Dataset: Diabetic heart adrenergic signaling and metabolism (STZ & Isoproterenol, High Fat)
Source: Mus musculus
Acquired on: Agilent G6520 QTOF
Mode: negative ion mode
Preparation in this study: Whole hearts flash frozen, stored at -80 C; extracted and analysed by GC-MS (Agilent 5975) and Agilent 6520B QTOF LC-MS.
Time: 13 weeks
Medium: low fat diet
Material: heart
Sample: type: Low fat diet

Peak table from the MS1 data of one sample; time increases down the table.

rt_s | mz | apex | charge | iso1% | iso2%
423 | 181.058 | 2.2e3 | - | - | -
423 | 858.497 | 1.1e3 | - | - | -
424 | 828.528 | 1.6e3 | 1 | 53 | -
424 | 937.595 | 7.5e2 | - | - | -
425 | 752.500 | 8.0e2 | - | - | -
426 | 733.469 | 9.1e2 | - | - | -
426 | 247.029 | 8.4e2 | - | - | -
428 | 802.520 | 1.6e3 | - | - | -
428 | 783.535 | 8.6e2 | - | - | -
428 | 801.518 | 8.3e2 | - | - | -
429 | 727.515 | 1.2e3 | 1 | 46 | -
429 | 848.554 | 8.9e2 | - | - | -
430 | 766.506 | 1.2e3 | - | - | -
430 | 830.522 | 1.0e3 | - | - | -
430 | 856.525 | 7.5e2 | - | - | -
432 | 846.545 | 2.5e3 | - | - | -
432 | 289.044 | 1.2e3 | - | - | -
432 | 719.440 | 8.4e2 | - | - | -
432 | 119.938 | 8.1e2 | - | - | -
433 | 202.038 | 1.2e3 | - | - | -
433 | 743.505 | 1.0e3 | - | - | -
433 | 391.271 | 8.1e2 | - | - | -
434 | 130.079 | 1.5e3 | - | - | -
434 | 806.202 | 8.9e2 | - | - | -
435 | 854.552 | 1.5e3 | - | - | -
435 | 803.522 | 9.7e2 | - | - | -
435 | 807.523 | 8.6e2 | - | - | -
435 | 703.231 | 8.5e2 | - | - | -
436 | 238.012 | 1.3e3 | - | - | -
436 | 683.564 | 1.3e3 | - | - | -
436 | 134.884 | 1.1e3 | - | - | -
436 | 711.912 | 9.5e2 | - | - | -
437 | 61.984 | 1.2e3 | - | - | -
437 | 208.057 | 1.0e3 | - | - | -
439 | 701.227 | 1.5e3 | 1 | 39 | -
439 | 841.523 | 1.0e3 | - | - | -
439 | 116.955 | 9.8e2 | - | - | -
440 | 703.239 | 9.4e2 | - | - | -
440 | 663.217 | 8.7e2 | - | - | -
441 | 1121.980 | 8.6e2 | - | - | -
442 | 800.520 | 1.3e3 | - | - | -
442 | 704.236 | 8.9e2 | 1 | 55 | -
442 | 783.533 | 7.8e2 | - | - | -
442 | 665.243 | 7.6e2 | - | - | -
443 | 847.592 | 9.0e2 | - | - | -
445 | 305.229 | 9.2e2 | - | - | -
445 | 163.029 | 7.3e2 | - | - | -
446 | 767.510 | 7.8e2 | - | - | -
447 | 270.193 | 1.1e3 | - | - | -
447 | 624.289 | 9.1e2 | - | - | -
447 | 765.507 | 7.8e2 | - | - | -
448 | 325.016 | 9.4e2 | - | - | -
448 | 209.995 | 9.2e2 | - | - | -
449 | 684.570 | 9.9e2 | - | - | -
449 | 258.904 | 8.2e2 | - | - | -
449 | 702.252 | 8.1e2 | - | - | -
449 | 407.139 | 8.1e2 | - | - | -
449 | 613.312 | 7.9e2 | - | - | -
450 | 693.191 | 2.1e3 | 1 | 36 | 73
450 | 735.176 | 1.6e3 | - | - | -
450 | 613.307 | 9.4e2 | 1 | 55 | -
450 | 830.531 | 9.3e2 | - | - | -
451 | 355.023 | 1.5e3 | - | - | -
451 | 848.525 | 1.2e3 | - | - | -
451 | 391.268 | 9.4e2 | - | - | -
451 | 804.535 | 9.3e2 | - | - | -
451 | 937.975 | 7.4e2 | - | - | -
452 | 737.174 | 9.4e2 | 1 | 45 | 46
452 | 304.219 | 8.8e2 | - | - | -
452 | 658.545 | 8.2e2 | - | - | -
452 | 171.089 | 8.1e2 | - | - | -
452 | 851.562 | 7.8e2 | - | - | -
452 | 330.223 | 7.7e2 | - | - | -
453 | 907.499 | 1.5e3 | - | - | -
453 | 139.975 | 1.3e3 | - | - | -
453 | 305.231 | 1.3e3 | - | - | -
453 | 268.176 | 1.2e3 | - | - | -
453 | 681.244 | 1.1e3 | - | - | -
453 | 663.229 | 9.7e2 | - | - | -
453 | 572.665 | 8.4e2 | - | - | -
453 | 359.095 | 8.2e2 | - | - | -
453 | 247.031 | 7.7e2 | - | - | -
454 | 701.250 | 2.1e3 | - | - | -
454 | 727.525 | 1.2e3 | - | - | -
454 | 765.492 | 8.4e2 | - | - | -
454 | 739.485 | 8.1e2 | - | - | -
454 | 849.523 | 7.6e2 | - | - | -
455 | 356.201 | 3.8e3 | 1 | 22 | -
455 | 699.202 | 1.5e3 | - | - | -
455 | 253.201 | 1.5e3 | - | - | -
455 | 392.176 | 1.3e3 | - | - | -
455 | 183.091 | 9.9e2 | - | - | -
455 | 782.526 | 9.6e2 | - | - | -
455 | 246.100 | 7.7e2 | - | - | -
456 | 807.960 | 1.4e3 | - | - | -
456 | 635.182 | 9.8e2 | - | - | -
457 | 315.033 | 2.1e3 | - | - | -
457 | 215.149 | 8.2e2 | - | - | -
457 | 202.039 | 7.5e2 | - | - | -
458 | 602.302 | 2.0e3 | - | - | -
